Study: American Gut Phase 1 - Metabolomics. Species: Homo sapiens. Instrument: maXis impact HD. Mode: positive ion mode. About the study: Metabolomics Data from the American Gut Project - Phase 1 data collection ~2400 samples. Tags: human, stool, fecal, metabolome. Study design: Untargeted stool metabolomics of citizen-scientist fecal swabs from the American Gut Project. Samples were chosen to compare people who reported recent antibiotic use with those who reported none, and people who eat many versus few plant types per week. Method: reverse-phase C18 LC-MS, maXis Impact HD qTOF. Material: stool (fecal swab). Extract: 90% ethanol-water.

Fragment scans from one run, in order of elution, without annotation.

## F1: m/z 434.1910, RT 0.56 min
129.1362:951
144.0635:656
152.0612:820
169.0960:2688
174.0865:1377
175.0326:721
177.1686:951
183.0944:918
216.1173:853
252.0931:721
260.0407:951
261.0422:885
262.1387:1246
285.1212:984
297.1831:1147
301.1384:1639
306.0900:656
311.8174:656
323.0529:820
332.9482:721
339.9654:787
341.0724:688
348.9589:885
365.9409:984
373.0079:885
376.1238:656
416.1718:1115
434.1907:10000

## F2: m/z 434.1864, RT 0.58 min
112.1134:679
128.0872:1357
129.1427:797
146.0049:737
159.0600:679
170.0846:649
177.1684:767
184.1413:1121
201.0724:974
214.0967:708
220.0470:737
220.0883:797
232.1294:885
235.0630:1268
245.1035:797
257.1671:649
273.1097:885
300.0259:944
308.0649:1033
325.1459:767
363.1178:885
370.9407:944
389.1741:797
412.1313:974
416.1765:856
417.1688:826
431.1356:679
434.1903:10000

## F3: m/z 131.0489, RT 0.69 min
86.0976:1683
88.0117:495
90.0949:528
103.0547:10000
113.0592:297
119.0142:446
131.0468:4556

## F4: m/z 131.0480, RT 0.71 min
88.0171:468
103.0530:10000
114.0548:651
131.0511:1788

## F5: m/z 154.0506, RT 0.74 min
116.9694:595
134.8851:571
154.0492:10000

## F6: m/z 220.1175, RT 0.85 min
87.0471:787
90.0563:3469
91.0528:1050
95.0496:1254
124.0781:875
125.0767:875
127.1130:525
132.1035:641
142.0865:583
149.0382:787
152.9623:962
156.1040:1371
160.8975:554
163.0321:729
184.0982:729
187.0516:787
195.9747:525
196.9085:525
203.1059:583
206.0332:875
220.1145:10000

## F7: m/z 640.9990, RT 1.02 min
168.0052:3708
168.9720:3708
224.9829:3547
245.0533:2742
262.1249:2742
280.1153:3386
316.1688:3225
345.0565:3386
371.0421:4033
385.3951:6450
398.9496:3872
417.3394:2742
417.9099:4033
445.1160:2581
463.0451:3386
506.5531:5322
517.9098:3064
537.2521:3225
543.1718:5806
553.2994:5483
596.8331:3547
599.9446:2581
601.8912:3872
602.0200:3872
618.9710:3386
641.0086:10000

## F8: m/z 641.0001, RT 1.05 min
215.0233:4285
223.0199:7383
243.9397:6665
336.8466:5713
378.9484:4761
435.9785:10000
477.3934:5000
496.9416:4285
501.4863:7856
514.9299:5952
515.2284:4285
515.7417:5000
568.0715:5000
602.0151:4285
622.0217:7856
623.0132:5239

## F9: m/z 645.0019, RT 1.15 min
181.1185:9390
251.8599:4848
253.0992:5754
294.9057:6359
335.8574:6359
357.9629:6058
430.0201:7269
444.0171:8480
451.0073:6058
477.9752:6359
501.7604:6969
511.6188:6359
528.0480:7574
578.9290:9695
586.9810:7574
594.7662:6359
622.0220:7875
628.9658:5453
633.3241:7574
641.5123:10000

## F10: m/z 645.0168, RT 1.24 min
176.1059:1386
255.0452:1626
268.8854:1204
292.1115:1386
313.2019:1506
334.8539:1024
334.9955:1506
437.8118:1265
459.9359:1084
499.9324:1506
503.5579:3011
514.7955:1084
531.9668:1626
532.9898:1084
564.0377:1024
581.5089:1445
604.4837:1084
613.8199:1867
638.9786:1204
641.5054:1204
642.1915:1024
645.0161:10000

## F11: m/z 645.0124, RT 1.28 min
251.9262:4383
313.9499:2328
320.9297:2328
341.4173:3286
376.0301:3698
377.8729:2465
397.9669:2465
421.0107:2191
436.9979:2191
438.9567:2603
498.9776:4521
521.9203:3836
554.9859:4521
570.4962:4794
586.2319:3424
592.7539:3286
629.0099:2328
645.0174:10000

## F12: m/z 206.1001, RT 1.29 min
111.0419:223
117.0564:258
117.0692:223
118.0631:935
122.9955:294
143.0695:231
144.0799:1914
145.0948:401
146.0596:2137
149.0239:231
159.0896:873
160.0735:249
181.9474:285
188.0693:10000
189.0742:1300

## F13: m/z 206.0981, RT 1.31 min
84.0809:238
118.0636:728
130.0602:210
132.0791:538
142.0688:322
143.0742:573
143.9628:224
144.0825:538
146.0594:3267
147.0614:280
159.0914:685
170.0581:252
184.0698:245
186.0895:203
188.0258:245
188.0698:10000
189.0731:1098

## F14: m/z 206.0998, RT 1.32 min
115.0565:262
117.0576:204
118.0662:1825
130.0638:233
132.0802:786
142.0671:400
143.0724:1643
144.0822:1266
145.0767:240
146.0600:5127
159.0902:1331
168.0530:233
170.0589:793
179.1428:255
188.0706:10000
189.0736:553

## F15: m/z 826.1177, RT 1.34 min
164.9625:611
182.9666:496
188.0453:553
188.0677:1450
197.0630:496
205.0959:2825
206.1036:496
207.1042:687
218.0985:458
227.0799:439
234.0300:820
239.1905:611
258.0518:573
267.9469:782
379.0775:630
393.9749:592
416.5079:515
425.0176:553
474.4769:496
479.8331:553
504.0500:439
539.9845:439
552.8439:573
558.0054:820
622.0285:10000
622.2444:534
623.0299:974
660.5847:477

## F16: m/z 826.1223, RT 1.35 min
146.0658:328
150.1751:656
188.0688:2208
189.0722:427
205.0965:1482
269.9392:598
272.9417:356
274.9288:499
290.9438:313
308.9374:271
352.9443:385
373.9671:399
413.9578:313
475.9876:285
477.9838:584
525.8763:385
540.0006:641
602.9757:285
621.9236:698
621.9654:513
622.0314:10000
623.0293:1653
624.0591:570
640.9479:285
644.0157:370
656.0234:356
768.8106:413
772.6007:299

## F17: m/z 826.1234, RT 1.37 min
156.0630:330
188.0713:2324
189.0728:717
205.0951:2482
206.1011:1449
216.9697:344
240.9333:373
244.0823:344
251.0133:387
274.9287:330
333.9437:344
344.1315:330
357.1129:387
373.9645:344
413.9856:603
442.8987:387
493.8208:359
498.4557:387
540.0050:1262
555.8286:502
571.0601:430
600.0333:516
622.0317:10000
623.0310:1205
624.0226:416
634.4961:402
661.9035:373
793.9462:445

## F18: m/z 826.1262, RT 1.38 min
167.9410:328
188.0710:1891
205.0954:2367
206.0930:453
228.9104:385
245.9349:408
269.9397:396
308.8005:328
332.9340:317
387.0316:306
389.9804:363
395.7626:317
415.9818:272
440.8254:306
455.9825:476
456.9768:272
475.9866:283
477.9949:589
499.9171:272
506.8754:272
528.7629:328
539.9985:952
622.0303:10000
622.1072:340
622.8954:306
623.0369:952
624.0496:408
783.8734:340

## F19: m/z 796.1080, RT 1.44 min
118.0621:3169
119.0683:784
157.0459:719
158.0567:1929
175.0846:10000
176.0516:654
176.0887:1274
192.8917:686
242.9241:817
269.9131:1144
285.0369:784
345.2902:1765
409.4884:980
461.1069:588
489.8759:686
504.1042:948
540.0005:980
622.0250:1242
622.0977:883
628.9639:621
662.9974:654
671.9235:980
679.9797:654
705.9832:588
706.3261:980
711.9119:817
731.9447:980
765.0189:751

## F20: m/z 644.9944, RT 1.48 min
128.0886:6063
208.9591:5454
297.0759:8789
322.1001:7274
353.9558:7577
409.8790:10000
435.7533:4849
436.0030:7577
459.8977:8789
475.9966:9394
535.1588:8183
553.2368:7274
594.3831:7577
610.0010:4849
617.9888:6669
644.9847:5760

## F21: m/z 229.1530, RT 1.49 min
86.0978:5103
87.0993:674
112.0470:762
116.0700:10000
117.0746:821
118.9214:1407
128.9512:587
129.0814:704
132.0999:821
147.9666:587
163.9251:733
163.9412:1759
182.0782:557
182.1272:528
186.9498:997
204.9679:1378
205.9470:704
221.9901:850
229.1519:3372

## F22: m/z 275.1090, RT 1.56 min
100.0364:392
189.1603:358
214.0787:546
217.0981:461
217.1605:375
242.1048:392
275.1111:10000

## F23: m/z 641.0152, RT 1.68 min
302.8906:3889
312.9531:2964
344.9927:5371
425.1005:4629
441.0625:3889
487.7799:3333
503.7846:3333
528.4498:4629
533.9261:4260
536.7533:5928
556.9127:3704
576.8345:5928
596.4203:5000
602.0172:10000
639.2509:3518
639.2823:3889

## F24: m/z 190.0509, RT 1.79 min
97.9918:733
120.0725:851
131.9644:378
133.0644:638
144.0421:1655
152.9194:567
162.0544:7539
163.0192:520
168.9281:615
171.0202:875
173.0401:709
180.9570:402
190.0471:10000

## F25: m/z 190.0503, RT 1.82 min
86.0978:560
86.9799:460
107.0584:780
115.0593:480
117.9370:520
143.9718:400
144.0455:2240
162.0532:3301
167.9770:820
178.9317:420
181.0384:600
190.0477:10000

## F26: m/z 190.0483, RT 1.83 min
107.0384:621
126.0301:621
126.9632:769
133.0837:740
144.0408:1361
147.9696:799
149.0490:621
162.0534:3550
163.0609:621
166.9445:681
167.9764:1775
190.0502:10000

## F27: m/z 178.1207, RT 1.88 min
91.0558:1257
107.0675:341
119.0503:2118
131.1042:610
135.9489:485
142.9552:341
163.0968:287
178.1223:10000

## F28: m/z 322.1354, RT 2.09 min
140.0631:650
146.0614:975
161.9921:1264
166.0880:903
171.1335:903
187.0025:1336
225.2807:830
227.0877:1084
251.0391:758
251.0821:1806
255.1235:794
256.0592:1156
257.0299:867
264.1047:722
265.0543:614
277.0971:650
301.0667:1084
306.1438:939
317.1978:867
320.1403:10000

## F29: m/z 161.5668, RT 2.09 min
113.0382:1541
113.9633:1293
114.9671:1293
115.8667:845
122.0395:1343
124.9889:1741
126.0433:1890
135.0431:1243
139.0517:10000
145.0163:2538
148.0579:1293

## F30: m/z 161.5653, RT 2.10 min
100.9906:1038
104.0319:1274
126.0469:1887
128.0335:1510
135.0488:1274
138.8571:2641
139.0506:10000
141.0008:990
144.1081:1415
145.0212:1556
148.0549:7878
155.9815:1745

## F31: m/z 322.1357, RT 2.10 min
110.9712:291
114.0546:342
131.0021:393
143.0832:359
147.0153:718
148.0192:427
151.0756:410
161.1060:291
162.0882:273
163.0227:991
171.0076:444
181.0390:308
193.0912:359
202.9691:342
203.0659:410
208.0726:376
224.1053:479
225.0648:325
262.1322:1282
263.1460:513
275.1302:410
277.0996:325
282.2753:427
299.0653:718
305.1450:291
319.1289:513
320.1416:10000
322.1348:1914

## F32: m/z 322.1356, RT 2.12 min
114.0542:938
118.0866:378
132.9608:576
166.0850:395
178.9194:378
182.0878:411
183.0995:444
190.0178:411
193.0598:329
207.0602:428
209.0096:345
210.0407:576
215.9406:395
245.0521:444
249.1583:428
251.1039:493
255.0565:428
261.1239:378
262.1343:1135
281.0883:576
282.9789:543
305.1432:510
317.0021:395
317.1012:345
319.1421:592
320.0456:477
320.1396:10000
322.1372:1578

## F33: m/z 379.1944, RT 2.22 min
107.0436:629
120.0789:1776
134.9378:738
138.0941:738
144.0786:874
151.9966:1093
171.1055:847
175.0766:820
202.1323:710
218.9924:683
221.1084:683
250.1520:574
263.1207:574
272.1261:1093
291.0469:956
297.1486:629
307.1918:683
319.8300:710
327.2025:601
335.0451:710
339.9565:738
341.1081:710
349.8700:547
361.1604:929
377.1371:1011
377.1926:1339
377.2360:656
379.1945:10000

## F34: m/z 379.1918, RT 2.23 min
131.0512:948
153.9386:917
200.1273:765
212.0646:489
235.1256:520
240.9250:581
250.9080:887
253.0523:612
254.0473:673
255.0101:795
279.1378:1193
299.0634:978
308.2235:673
313.2031:551
319.1347:765
341.2068:520
355.2001:1101
356.1960:612
357.1903:917
359.2223:826
361.1524:1071
376.9360:765
377.1375:2048
377.2020:673
379.1910:10000

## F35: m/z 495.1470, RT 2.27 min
85.0793:1017
136.9249:644
194.0233:712
205.0812:678
208.0540:779
217.1000:779
264.1031:916
287.0234:779
303.0502:847
312.0066:746
319.1115:644
320.1203:712
324.1433:1017
346.2144:1085
370.1185:678
376.1956:1119
396.0391:678
402.8171:746
404.0871:1017
411.6659:847
415.1667:1017
415.4862:814
441.9639:1322
448.0388:847
453.9434:814
493.1121:881
493.1514:678
495.1483:10000

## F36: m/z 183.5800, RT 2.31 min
88.9690:879
97.9687:879
101.9492:989
113.9657:1722
117.0377:1026
126.0445:1209
139.0551:1795
141.9556:2418
145.0059:623
155.0174:1062
155.0417:989
159.9698:1246
160.0957:696
160.9686:806
161.0642:10000
163.0273:1612
163.9414:916
173.0397:806
175.1158:806
177.9790:1502
181.0377:1759

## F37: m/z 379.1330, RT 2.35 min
86.0986:789
111.0423:583
117.0668:508
120.9787:583
140.1153:733
148.0740:583
149.0146:583
181.0577:545
188.0677:658
215.1496:602
227.2009:602
239.0540:508
254.9249:489
261.1372:564
290.9403:602
291.1103:602
311.0846:620
319.1372:1710
322.9918:639
324.1971:508
331.1477:733
332.1140:620
343.1179:470
348.1691:470
363.6518:677
377.1421:10000
377.2257:583
379.1342:5620

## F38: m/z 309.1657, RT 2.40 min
85.0290:932
87.0421:593
136.0322:593
138.0986:508
164.1275:791
177.0493:480
205.8616:565
208.0984:1045
210.1170:593
238.1490:537
243.0765:1074
248.0850:508
262.9106:734
264.1299:706
281.1037:480
285.1143:508
285.9358:734
290.1578:452
291.0964:537
292.0592:621
292.8750:734
307.1586:565
309.1652:10000

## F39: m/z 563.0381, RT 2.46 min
89.0579:235
137.9886:265
156.0143:303
196.9905:204
225.1438:242
251.1047:204
271.0346:802
280.0362:219
293.0126:10000
293.1017:832
294.0160:1633
295.0111:1559
300.0200:250
311.0250:794
321.0515:227
346.9987:204

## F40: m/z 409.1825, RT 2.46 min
106.0561:226
108.0475:135
119.0852:115
130.0670:130
173.0209:105
187.0077:140
201.1243:105
231.1541:125
235.1082:115
239.0639:110
246.0997:105
260.8905:105
262.0606:110
271.0316:135
275.1129:130
315.1719:135
317.0760:115
338.1730:130
349.0509:120
349.1813:226
350.1898:191
351.1731:130
360.9815:231
361.0954:145
383.9912:120
407.1877:3762
407.2805:125
409.1832:10000

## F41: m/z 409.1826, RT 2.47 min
349.1855:894
350.1858:205
407.1884:10000
409.1836:2712

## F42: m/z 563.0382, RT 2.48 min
112.0077:405
125.0600:351
156.0117:742
159.0078:338
177.1048:378
182.0175:499
204.0146:391
205.1143:472
217.0707:338
238.0404:364
270.0153:378
271.0374:715
290.1158:391
292.9562:338
293.0122:10000
293.1009:4521
293.9988:338
294.0226:648
294.2131:338
295.0168:1768
302.0655:472
311.0194:486
346.0030:378
391.0866:364
413.3255:459
467.1924:432
481.2663:1174
482.2664:378

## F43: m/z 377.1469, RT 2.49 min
92.0482:701
93.0685:818
130.0683:491
152.1023:514
172.0832:701
173.0692:771
175.0436:537
186.0684:934
200.0790:514
216.0751:514
218.0911:631
228.1188:537
237.1167:608
243.0838:4019
245.9345:561
276.2051:561
280.0809:514
280.1178:631
285.0533:561
289.0673:748
295.1868:934
309.0470:561
323.0750:654
357.9834:631
358.1888:654
358.2129:701
365.0091:537
377.1413:10000

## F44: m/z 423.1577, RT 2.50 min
86.0619:677
133.0155:435
144.0235:693
172.1353:403
175.0427:516
198.1193:532
204.0574:565
207.0529:468
217.0910:597
227.8690:581
233.0658:468
249.0284:516
268.1227:387
272.1242:387
288.0701:435
302.9384:484
307.1798:500
321.1923:403
337.0995:403
353.3286:468
363.1609:2355
375.2118:484
379.1700:516
393.1577:468
404.1990:435
421.1673:10000
421.2205:565
423.1610:6260

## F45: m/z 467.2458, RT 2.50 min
133.0962:574
152.0593:598
166.0957:622
225.0011:694
225.1232:765
230.9327:502
237.8745:526
241.0384:550
273.0279:646
285.1638:837
287.0915:718
309.9192:526
329.0430:765
329.1027:526
334.1586:526
357.0228:622
372.0418:502
381.0129:646
393.9793:670
423.1464:574
432.2025:598
437.9513:861
448.2186:789
459.1842:598
464.2500:1100
465.2072:1268
465.2430:1005
467.2450:10000

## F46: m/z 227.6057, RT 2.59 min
100.1129:725
117.0433:829
126.0395:829
127.0023:699
139.0518:1553
142.1176:673
148.0581:2460
149.0239:777
153.1262:829
161.0657:7431
174.0735:829
179.1883:829
181.0330:1036
183.0773:7121
184.0781:777
186.9552:544
189.0445:3833
190.0498:622
193.0651:647
197.0897:1010
201.0186:803
205.0939:10000
206.0951:1450
207.0515:4533
208.0528:880
209.1078:673
215.0371:751
225.0651:2149

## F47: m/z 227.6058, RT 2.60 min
89.0583:2396
113.9634:1796
121.1008:4072
125.0935:1737
135.1176:1677
139.0505:1917
149.0295:1737
161.0655:3773
162.0621:2216
163.1101:2335
164.9763:1737
173.0952:1377
180.0185:1138
181.9526:1497
183.0806:9884
185.0902:1497
186.9535:5809
189.0450:4493
191.1011:3654
201.0565:2456
202.2141:1438
204.9647:1318
205.0908:10000
207.0549:3834
207.0903:1857
208.0560:1318
209.1197:1318
223.0252:1558

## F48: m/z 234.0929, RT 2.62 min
117.0380:964
124.1219:804
147.0404:1125
148.9762:771
149.0385:707
155.0322:1125
160.0410:740
161.0145:643
161.0644:900
179.0011:675
181.0863:868
183.0714:900
186.9362:707
191.9662:515
195.0861:1222
205.0904:2573
213.2664:1061
234.0940:10000

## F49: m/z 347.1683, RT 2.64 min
78.0426:505
94.0668:817
107.0843:577
113.0245:577
133.9987:457
147.1206:433
182.0619:601
186.1105:938
192.0135:649
194.0481:841
214.0820:481
227.0749:673
229.9233:529
236.0798:793
244.1676:601
267.1177:649
282.0688:433
284.0947:841
285.1312:938
287.0182:577
298.0620:649
315.0459:745
320.0150:649
323.1534:457
324.8481:385
327.0815:505
334.8367:409
347.1667:10000

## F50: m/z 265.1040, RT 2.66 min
86.0965:625
104.0684:739
136.0591:852
141.0969:568
166.0847:625
167.0178:568
203.1209:852
206.0889:625
219.1027:568
222.9128:1051
243.9336:994
265.1050:10000

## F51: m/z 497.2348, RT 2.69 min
80.0565:73
130.0498:85
146.9714:106
156.0748:73
174.0735:124
175.0826:85
205.0616:85
216.0087:76
242.8454:73
244.9629:70
249.1118:146
253.1040:97
258.0489:127
275.1118:70
281.1158:82
295.8198:100
305.1526:76
315.2501:112
317.0867:91
327.0794:76
340.0127:85
365.4530:79
437.2373:103
470.6963:106
477.0336:79
494.7273:94
495.2404:1707
497.2356:10000
